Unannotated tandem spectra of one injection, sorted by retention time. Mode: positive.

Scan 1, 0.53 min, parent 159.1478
tall (>50%): 159.1497
medium (15-50%): 86.0940
short (<15%): 97.9711,81.0132,90.9434,113.9651,157.0555,140.0037,146.9577,86.0586,138.1019,106.9887,87.0421,135.0484,116.9745,125.0010,130.9785,136.9484,114.9716,135.9379,141.9610

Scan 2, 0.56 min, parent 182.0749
tall (>50%): 136.0751,165.0534
medium (15-50%): 119.0488,123.0433
short (<15%): 147.0436,166.0587,148.0484,159.9688,91.0540,158.9739,137.0790

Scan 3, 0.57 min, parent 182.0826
tall (>50%): 136.0745,165.0540
medium (15-50%): 182.0796,123.0434
short (<15%): 147.0441,119.0478,91.0529,137.0608,113.9629,141.9559,159.9683,166.0606,158.9793,118.0604,136.9512,109.0679

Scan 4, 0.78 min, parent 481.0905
tall (>50%): 252.0399
medium (15-50%): 253.0428,254.1596,254.0396
short (<15%): 406.0105,369.1375,320.9219,229.1668,192.0348,134.0294,175.0447,248.0755,249.0704,166.0207,252.0811

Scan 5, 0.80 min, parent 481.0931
tall (>50%): 252.0403
medium (15-50%): 134.0325
short (<15%): 249.0746,184.9595,112.9967,152.0522,255.1586,146.0224,184.0773,481.0901,216.0673,287.9985,416.1544,254.1655,195.1152,226.0345,248.0734,248.1214,253.0180,255.0310,441.2482,479.1319

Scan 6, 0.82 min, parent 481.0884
tall (>50%): 252.0413
medium (15-50%): 254.1584
short (<15%): 338.0353,360.8609,229.1461,306.0454,164.0557,196.1205,243.0086,248.0727,152.0522,252.1447,134.0304,176.0357,189.9805,240.9072,131.0009,429.4262,472.8839,202.9232

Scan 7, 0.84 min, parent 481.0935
tall (>50%): 252.0399
medium (15-50%): 134.0293,254.1614
short (<15%): 253.0437,407.1216,112.0563,337.0343,208.0355,162.0247,282.0362,226.0905,255.1583,182.9934,252.9019,137.0430,195.1119,422.9916,248.0740,253.1248,384.0278

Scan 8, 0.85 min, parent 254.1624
tall (>50%): 195.1101
medium (15-50%): 167.1167,194.1318
short (<15%): 111.0551,195.1402,137.0479,153.0667,125.0730,126.0923,244.9850,119.0320,162.0552,136.0651,231.9288,76.0662,138.0464,196.1108

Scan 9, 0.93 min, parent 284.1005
tall (>50%): 152.0545
short (<15%): 115.0324,199.1694,183.0673,255.0501,171.0316,115.9802,241.2240,89.0591,183.1620,190.9515,220.1051,259.9290

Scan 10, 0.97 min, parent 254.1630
tall (>50%): 254.1614,195.1104
medium (15-50%): 167.1170,194.1284
short (<15%): 137.0490,125.0723,250.9940,231.9368,85.0998,98.0574,185.0982,171.0608,193.0957,235.1355,154.0739,196.1184,216.9430,126.0784

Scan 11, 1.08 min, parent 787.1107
tall (>50%): 622.0270
medium (15-50%): 623.0285
short (<15%): 540.0004,558.0174,415.9608,624.0709,168.0432,486.3533,475.9927,595.5358,270.9436,353.9207,541.0221,268.9135,353.9586,331.9572,410.1647,391.9829,455.9729,167.0331,217.9810,368.9614

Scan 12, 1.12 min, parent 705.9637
tall (>50%): 644.0150
short (<15%): 602.0170,331.9657,659.0137,622.2225,524.9880,299.8987,322.9119,577.1160,582.0023,433.9772,500.0491,529.9538,632.9581,642.9409,203.2582,88.9521,563.0207,339.8134,580.9684,521.0146,563.9542

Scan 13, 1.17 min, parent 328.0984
tall (>50%): 152.0703
medium (15-50%): 141.0150
short (<15%): 153.0719,257.1436,110.0594,229.8791,223.1550,239.1122,276.1481,89.0577,303.2717,159.0322,298.8536,272.8614,280.9102

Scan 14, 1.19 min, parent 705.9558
tall (>50%): 644.0189
medium (15-50%): 685.9697,602.0327
short (<15%): 622.0250,645.9992,224.9770,644.9913,212.9149,528.5330,643.9315,247.9353,251.0897,255.9187,332.0980,449.3137,673.8979,415.9804,416.9501,506.9780,562.9319,573.5000,363.1003

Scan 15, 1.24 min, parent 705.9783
tall (>50%): 644.0101,705.9854
medium (15-50%): 645.0071,685.9877
short (<15%): 603.0275,80.9498,562.0181,325.9793,582.0198,538.0005,352.0215,395.0496,602.0178,323.0296,643.9605,455.9873,369.9506,577.1675,393.9697,566.2393,613.8293,604.0271

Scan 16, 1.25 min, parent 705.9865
tall (>50%): 644.0089,705.9854
medium (15-50%): 645.0236
short (<15%): 645.1039,405.8105,580.3815,602.0039,617.9874,685.9798,374.0214,352.9020,393.9702,521.9283,631.9839,80.9462,265.9362,538.8790,602.0485,266.9251,349.9707,398.0840,539.1570

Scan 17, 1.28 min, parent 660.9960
tall (>50%): 447.9321,589.0843,523.9277,210.8963,251.9377,397.1347,211.8780,301.0840,518.4641,582.0125,191.0016,578.8117,659.3047
medium (15-50%): 547.0170,615.1492,415.2497,539.5576,578.0300,615.0185,659.4020,339.2172,560.2600

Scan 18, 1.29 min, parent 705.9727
tall (>50%): 644.0198
medium (15-50%): 602.0203
short (<15%): 645.0022,415.9839,86.0943,254.9265,375.0558,82.9388,435.9872,517.9990,567.9979,603.0330,644.1343,546.9534,608.0035,542.0076,646.0202,266.9330,373.9800,577.0615,685.9746,393.9680

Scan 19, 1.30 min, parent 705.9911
tall (>50%): 644.0087
medium (15-50%): 645.0256,644.9968
short (<15%): 602.0175,582.0145,622.0248,223.9757,341.9976,183.9522,587.8600,609.8259,453.9854,665.9691,515.5129,520.0099,542.8160,227.9588,313.1837,474.8115,364.8864,485.0230,577.9611

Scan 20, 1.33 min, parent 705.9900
tall (>50%): 644.0140
medium (15-50%): 705.9874
short (<15%): 645.0165,603.0295,602.0222,646.0251,210.9206,622.0164,295.0369,582.0262,420.1662,274.9305,677.9990,84.9584,314.8504,429.0989,469.1744,562.0070,351.9568,473.0077,542.0116,665.9465

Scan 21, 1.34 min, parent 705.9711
tall (>50%): 644.0096
medium (15-50%): 602.0226
short (<15%): 685.9692,645.0244,415.9980,329.9641,674.0574,316.9411,619.9760,224.9211,268.9217,542.0114,84.9567,324.9378,335.1335,435.9880,332.9936,552.4525,628.8854,86.9075,239.1821,620.9377

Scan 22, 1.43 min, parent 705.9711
tall (>50%): 644.0128
medium (15-50%): 645.0040
short (<15%): 540.0113,690.0204,582.0126,602.0186,606.0964,637.5104,480.8054,466.8899,685.9628,127.9449,586.5157,589.9317,642.0264,337.9729,641.8713,567.6719,538.0095,677.9732,508.0808,602.9456

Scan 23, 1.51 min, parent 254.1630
tall (>50%): 254.1608,195.1119
medium (15-50%): 167.1190
short (<15%): 194.1274,196.1158,231.9367,237.0448,98.0589,122.0942,197.1170,213.1457,125.0704,239.1454,168.1252,185.1017,193.1965,155.0130,211.0793,237.1059,245.9229,220.1110,234.9476

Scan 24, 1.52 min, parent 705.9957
tall (>50%): 705.9863,644.0092,602.0201
short (<15%): 645.0223,582.0198,538.0094,513.9465,677.9930,541.8019,274.9281,569.7701,637.3645,645.1649,493.1860,511.9395,90.9753,325.9590,561.0758,518.0130,542.0006,593.6933,84.9106

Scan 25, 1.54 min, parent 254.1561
tall (>50%): 254.1599,195.1125
short (<15%): 194.1322,238.1211,196.1192,167.1188,125.0676,166.0721,190.2445,237.1376,203.0736,219.1203,154.0753,153.0637,231.9312,213.9277,225.9694,114.0529

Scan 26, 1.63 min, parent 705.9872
tall (>50%): 644.0086,705.9823
medium (15-50%): 602.0287
short (<15%): 644.9694,518.0223,229.9238,582.0198,290.9651,558.8436,559.0660,617.8829,393.9670,576.8315,661.8705,678.0112,602.7834,686.9796,603.0290,661.4448,287.0608,351.9636,379.9087

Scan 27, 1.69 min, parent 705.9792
tall (>50%): 644.0116
medium (15-50%): 602.0268,705.9847
short (<15%): 645.0209,623.0458,404.9906,447.0729,699.6729,246.9171,520.6316,643.0865,644.1165,562.0145,395.7911,456.7191,471.9331,619.6667,413.9999,225.9961,429.3434,538.3589,622.0070

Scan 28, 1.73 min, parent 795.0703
tall (>50%): 644.0086
medium (15-50%): 645.0112
short (<15%): 174.0504,713.9705,428.9732,171.0977,531.8696,544.1018,686.8844,655.8135,614.1121,724.0311,574.9836,152.8991,398.9614,464.0569,83.0256,420.3796,480.1050,540.0181,643.9238,568.4097

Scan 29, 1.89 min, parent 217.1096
tall (>50%): 200.1057,191.0333,206.9309,176.9364,170.9635,114.0165,172.9599
medium (15-50%): 194.9418

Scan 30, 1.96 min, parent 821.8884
tall (>50%): 821.8863,803.8786
medium (15-50%): 449.0220,500.8808,626.7873,560.9036,374.9853,730.8212,602.9073,591.9453
short (<15%): 804.8802,528.8721,779.8639,301.9352,451.8390,652.7927,652.9699,656.7971,411.8200,542.8971,639.7601,603.9078

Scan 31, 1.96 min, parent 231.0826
tall (>50%): 231.0835
short (<15%): 217.1085,146.0287,85.0283,203.0155,85.0623,202.2182,212.0737

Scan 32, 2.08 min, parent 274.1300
tall (>50%): 255.1165,126.0116
medium (15-50%): 213.0691,133.0766,187.0283,256.1204,144.0219
short (<15%): 134.0819,127.0146,176.1311,214.0748,257.1127,215.0634,116.0476,142.0051,125.0008

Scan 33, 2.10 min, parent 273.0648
tall (>50%): 255.1155,126.0111,213.0693
medium (15-50%): 273.0647,133.0754,134.0828
short (<15%): 256.1159,187.0277,176.1284,144.0200,214.0752,125.0028,142.0073,117.0548,99.0003,257.1142,118.0660

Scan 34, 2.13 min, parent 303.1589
tall (>50%): 303.1571
short (<15%): 191.1048,245.0421,283.1549,261.1227,253.1053,157.1074,210.0612,301.2005,144.0579,155.1159,164.0553,199.1837,156.0953,191.0250,134.0305,240.1265,152.0860,182.0592,242.1731,290.6787,174.0750

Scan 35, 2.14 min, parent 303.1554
tall (>50%): 303.1532
medium (15-50%): 191.1081
short (<15%): 267.1358,255.1204,152.0426,231.0546,111.1289,128.0675,172.0608,235.0000,264.1458,260.0912,208.0592,116.0672,175.0710,257.0298,174.0806,192.0863,233.8839,136.9909,229.0800,233.2282

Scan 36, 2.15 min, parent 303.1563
tall (>50%): 303.1565
medium (15-50%): 192.0888
short (<15%): 216.8812,176.0674,239.8931,256.1419,260.1287,140.0695,83.0469,125.1036,158.9101,241.1166,301.2084,199.0716,274.8242,301.1798,159.0932,196.1163,246.0413,126.0138,193.0968,216.9984

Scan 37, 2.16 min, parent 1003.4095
tall (>50%): 221.1028,143.0678,383.1492,203.0912
medium (15-50%): 441.1955,145.0475,222.1040,384.1552
short (<15%): 805.2963,185.0848,289.0257,603.2518,113.0609,416.3413,565.6917,155.0696,85.0262,491.5511,803.9964,365.1392,744.7297,185.0582

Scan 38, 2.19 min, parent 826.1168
tall (>50%): 622.0280
medium (15-50%): 205.0947,188.0702,623.0306
short (<15%): 146.0576,540.0081,477.9912,206.1004,245.9410,331.9487,393.9749,475.9965,189.0723,246.9209,624.0321,267.9396,353.9533,143.0702,623.9313

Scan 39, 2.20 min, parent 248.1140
tall (>50%): 152.0555
medium (15-50%): 248.1127
short (<15%): 153.0580,79.0525,135.0290,204.0455,207.0664,230.1166,152.0151,175.1234,215.0804,190.0009

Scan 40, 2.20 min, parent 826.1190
tall (>50%): 622.0291
medium (15-50%): 205.0970,188.0713
short (<15%): 623.0312,540.0006,206.1008,624.0315,146.0577,189.0720,221.0998,477.9842,475.9966,269.9503

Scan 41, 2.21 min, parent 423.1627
tall (>50%): 423.1620,151.0722
medium (15-50%): 247.1296
short (<15%): 134.0471,152.0704,248.1313

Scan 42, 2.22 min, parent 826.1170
tall (>50%): 622.0308
medium (15-50%): 205.0967,188.0699
short (<15%): 623.0251,206.0999,146.0582,540.0069,189.0719,558.0234,624.0491,269.9345,477.9887,393.9729,143.0707,413.9816,287.9532,331.9562

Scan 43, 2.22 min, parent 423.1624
tall (>50%): 423.1627,151.0721
medium (15-50%): 247.1295
short (<15%): 134.0457,152.0715,248.1312

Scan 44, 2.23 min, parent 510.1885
tall (>50%): 334.1544,510.1885
medium (15-50%): 335.1597,277.0977
short (<15%): 314.1479,335.1107,249.0641,300.0297,470.1107,495.5371,85.0230,273.1033,283.1100,339.1201,508.1369,109.0420,292.1099,337.0868,431.6844,245.0838,333.4152,215.0398

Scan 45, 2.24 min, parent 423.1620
tall (>50%): 423.1622,151.0721
medium (15-50%): 247.1308
short (<15%): 134.0452,152.0760,248.1344

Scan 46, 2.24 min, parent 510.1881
tall (>50%): 334.1563,510.1900
medium (15-50%): 335.1581
short (<15%): 277.0982,286.1190,314.1480,272.1019,189.1294,249.0679,314.1735,256.1412,334.0977,278.1042,336.1199,338.0903

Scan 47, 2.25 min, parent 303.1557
tall (>50%): 303.1560,191.1029
short (<15%): 286.1415,134.0466,150.0633,174.0787,245.1300,265.1391,114.8739,268.1392,164.0990,187.0754,192.1008,205.1110,78.0470,280.1839,213.0882,236.0175,249.0421,185.0415,207.1007,287.1345

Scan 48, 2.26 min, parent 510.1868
tall (>50%): 334.1553
medium (15-50%): 510.1868,335.1574
short (<15%): 277.0959,285.1038,233.0755,314.1490,425.0781,333.9890,286.1164,229.0309,167.1032,336.1554,138.0508,297.2132,492.0937,237.1436,205.0947,216.0457,315.1493,326.1201,223.0460

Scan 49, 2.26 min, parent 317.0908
tall (>50%): 126.0105,317.0887
medium (15-50%): 213.0445
short (<15%): 144.0225,198.0295,231.0461,223.0939,167.0416,211.0247,229.0376,146.0151,190.0733,299.0800,227.9779,285.9073,231.0733,270.1365,154.0616,194.0503,201.1042,255.1350,84.0816

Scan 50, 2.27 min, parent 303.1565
tall (>50%): 191.1033,303.1554
short (<15%): 286.1426,174.0792,192.1127,199.0720,175.0768,182.0523,150.0632,187.1066,241.1203,245.1351,98.0517,272.1344

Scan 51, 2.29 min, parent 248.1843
tall (>50%): 248.1850
short (<15%): 230.1811,170.0113,152.0597,124.0891,100.0430,183.0892,107.0873,159.1338,172.0709,102.0505,112.0861,170.9880,237.0844,231.1636

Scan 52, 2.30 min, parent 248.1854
tall (>50%): 248.1866
medium (15-50%): 230.1707
short (<15%): 106.0878,229.0757,163.0422,209.1184,187.0374,83.0834,148.9558,208.9496,109.0620,140.9956,186.1469,212.1189,141.0534,216.9812,182.9409,231.1834,172.0767

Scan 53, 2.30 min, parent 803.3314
tall (>50%): 221.1018,143.0695,203.0938
medium (15-50%): 383.1533,185.0806,279.1425,204.1016,97.0274
short (<15%): 117.0556,297.0538,595.6547,441.2165,127.0353,384.1561,467.6688,510.8702,359.1395,603.2424,476.7607,480.1376,515.0762,700.7574

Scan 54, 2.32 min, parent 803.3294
tall (>50%): 221.0999,143.0708
medium (15-50%): 203.0883,383.1565,441.2055
short (<15%): 545.1967,97.0278,185.0772,279.1408,145.0118,163.0536,333.1318,691.0917,129.0528,582.0458,135.0070,278.0528,289.0009,352.0053,127.0358,173.0565,173.0859

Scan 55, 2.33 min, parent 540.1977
tall (>50%): 364.1675,540.1988
short (<15%): 307.1116,365.1747,267.0752,467.1657,280.0808,364.1057,424.0704,371.1317,158.1170,378.1315,512.0408,523.1794,204.0902,264.1289,466.0187,97.0113,189.0045,249.0419,298.0970,349.1261

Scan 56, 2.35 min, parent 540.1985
tall (>50%): 540.1970,364.1689,365.1737
short (<15%): 307.1094,538.2121,145.0484,538.1567,166.0804,371.2441,138.0520,130.0824,281.0949,140.0662,334.1711,483.1554,344.1194,227.0586,224.0096,103.0410,176.0657,189.0872,221.0581

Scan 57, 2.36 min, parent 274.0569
tall (>50%): 80.0490,126.0114
medium (15-50%): 156.0105,210.0178,127.0126
short (<15%): 274.0590,227.0266,81.0522,152.0217,144.0222,180.9994,232.0388,200.0489,255.0237,176.9846,124.0298,128.0569,211.0740,141.0102,145.0492,155.9753,87.0410

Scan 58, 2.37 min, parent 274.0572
tall (>50%): 80.0483,126.0095
medium (15-50%): 156.0113,231.0334,274.0531,127.0161,152.0159,142.0068,144.0234,210.0184
short (<15%): 227.0127,212.0152,157.0168,230.1000,199.0356,100.0210,239.0085,132.0158,272.1019,216.1259,128.0139,209.0910

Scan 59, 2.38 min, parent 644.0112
tall (>50%): 644.0127
medium (15-50%): 641.0035,203.0845,143.0720
short (<15%): 89.8650,259.0463,525.1218,185.0719,221.0990,335.0768,91.0352,518.0054,602.0156,640.5413,231.1107,562.0154,619.9575,641.5141,189.0872,247.0490,414.1454,449.1661

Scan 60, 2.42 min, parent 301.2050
tall (>50%): 283.1744
medium (15-50%): 133.0850,89.0588,177.1117
short (<15%): 284.1791,239.1505,285.1791

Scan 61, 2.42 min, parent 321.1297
tall (>50%): 319.1366
medium (15-50%): 321.1302
short (<15%): 261.1306,262.1415,277.0939

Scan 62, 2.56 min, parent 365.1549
tall (>50%): 365.1570
medium (15-50%): 363.1611
short (<15%): 305.1559,208.0532,217.0763,259.0168,189.0396,229.0828,86.0947,341.9711,176.1032,164.1000,161.0686,261.0179,320.9722,277.1031,237.0592,250.0604,140.0370,146.0641,182.0821,226.9762

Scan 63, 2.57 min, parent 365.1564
tall (>50%): 363.1622
medium (15-50%): 365.1588
short (<15%): 305.1566

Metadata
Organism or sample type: Homo sapiens
MS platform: maXis impact HD
Preparation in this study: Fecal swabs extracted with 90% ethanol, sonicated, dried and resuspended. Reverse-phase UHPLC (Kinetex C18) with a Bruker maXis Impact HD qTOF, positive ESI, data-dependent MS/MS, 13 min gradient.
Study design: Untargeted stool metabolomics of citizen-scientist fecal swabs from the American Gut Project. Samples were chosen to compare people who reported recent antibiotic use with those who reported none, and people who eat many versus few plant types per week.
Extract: 90% ethanol-water
Material: stool (fecal swab)
Method: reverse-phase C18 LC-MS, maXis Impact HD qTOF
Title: American Gut Phase 1 - Metabolomics
Tags: human, stool, fecal, metabolome
